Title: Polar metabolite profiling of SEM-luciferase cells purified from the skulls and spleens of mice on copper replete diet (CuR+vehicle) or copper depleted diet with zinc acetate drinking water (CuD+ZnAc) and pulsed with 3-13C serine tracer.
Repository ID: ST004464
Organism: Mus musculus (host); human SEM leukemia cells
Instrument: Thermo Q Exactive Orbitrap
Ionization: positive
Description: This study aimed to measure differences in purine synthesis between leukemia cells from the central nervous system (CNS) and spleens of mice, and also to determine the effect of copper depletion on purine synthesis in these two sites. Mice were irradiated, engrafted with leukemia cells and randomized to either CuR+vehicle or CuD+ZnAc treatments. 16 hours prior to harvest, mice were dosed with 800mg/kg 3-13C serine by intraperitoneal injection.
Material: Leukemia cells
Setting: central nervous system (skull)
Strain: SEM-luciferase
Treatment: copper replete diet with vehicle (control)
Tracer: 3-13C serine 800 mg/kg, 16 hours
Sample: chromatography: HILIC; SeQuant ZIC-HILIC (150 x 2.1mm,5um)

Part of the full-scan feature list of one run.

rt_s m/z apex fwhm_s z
392 146.125 3.4e5 17 -
392 251.179 2.8e5 77 -
392 342.087 2.0e5 14 -
392 329.034 1.8e5 8 -
392 156.990 1.5e5 11 -
393 307.054 1.1e6 20 -
393 146.123 7.8e5 11 -
393 134.081 6.1e5 30 -
393 198.042 3.8e5 42 -
393 836.585 2.9e5 28 -
393 146.165 2.5e5 22 -
393 275.066 2.2e5 21 -
393 309.029 2.0e5 15 -
393 254.102 1.6e5 16 -
394 146.111 8.7e5 16 -
394 249.102 7.7e5 18 -
394 147.114 6.7e5 21 -
394 75.055 4.8e5 61 -
394 148.124 4.4e5 21 -
394 796.588 4.2e5 20 -
394 274.179 3.9e5 18 -
394 479.147 3.4e5 18 -
394 177.142 3.1e5 17 -
394 345.065 3.1e5 20 -
394 411.355 2.8e5 44 -
394 426.346 2.7e5 76 -
394 444.282 2.1e5 26 -
394 294.106 1.8e5 13 -
394 124.039 1.7e5 14 -
394 830.426 1.5e5 20 -
394 250.982 1.4e5 17 -
395 708.480 2.4e5 45 -
395 119.084 1.9e5 15 -
397 125.090 5.7e5 5 -
397 407.088 5.0e5 16 1
397 116.066 4.9e5 11 -
397 136.111 1.4e5 15 -
398 144.101 8.3e5 22 -
398 252.102 6.6e5 46 -
398 118.082 3.4e5 30 -
398 122.071 2.2e5 17 -
398 244.123 1.8e5 15 -
398 270.140 1.4e5 7 -
399 253.098 9.9e5 85 -
399 234.093 7.8e5 48 -
399 236.009 6.4e5 23 -
399 277.080 5.5e5 18 -
399 247.122 5.4e5 13 -
399 118.090 4.2e5 21 -
399 461.332 3.6e5 56 -
399 202.179 2.5e5 90 -
399 198.184 2.5e5 79 -
399 380.318 2.4e5 25 -
399 103.058 1.7e5 6 -
399 432.255 1.5e5 15 -
399 209.011 1.5e5 14 -
399 125.082 1.4e5 10 -
399 167.081 1.2e5 8 -
400 213.121 5.7e5 30 -
400 197.089 1.7e5 6 -
400 163.132 1.3e5 15 -
400 200.127 1.2e5 9 -
401 412.367 7.5e5 77 -
401 112.075 2.3e5 69 -
401 156.101 2.1e5 44 -
401 597.936 2.1e5 13 -
401 141.065 1.6e5 7 -
402 272.126 3.2e5 18 -
402 172.066 2.8e5 16 -
402 289.984 2.7e5 38 -
402 424.341 2.2e5 17 -
402 232.150 1.5e5 18 -
402 216.083 1.5e5 6 -
402 150.127 1.4e5 11 -
404 365.155 1.1e6 18 1
404 188.034 2.9e5 7 -
404 750.526 2.5e5 37 -
404 442.338 2.4e5 67 -
404 194.084 1.7e5 17 -
404 117.138 1.4e5 14 -
404 244.148 1.3e5 5 -
405 147.022 4.4e5 22 -
405 207.016 3.5e5 68 -
405 460.012 2.2e5 7 -
405 375.073 1.9e5 14 -
405 156.137 1.6e5 14 -
405 838.601 1.5e5 11 -
406 149.026 5.7e5 16 -
406 195.122 5.2e5 85 -
406 486.326 3.1e5 46 -
406 443.279 2.9e5 22 -
406 145.099 2.2e5 31 -
406 709.930 2.1e5 15 -
406 158.080 1.7e5 20 -
406 165.113 1.7e5 16 -
406 650.434 1.6e5 9 -
407 293.004 1.2e6 33 -
407 204.085 8.0e5 39 -
407 162.075 7.4e5 23 -
407 687.949 7.4e5 32 1
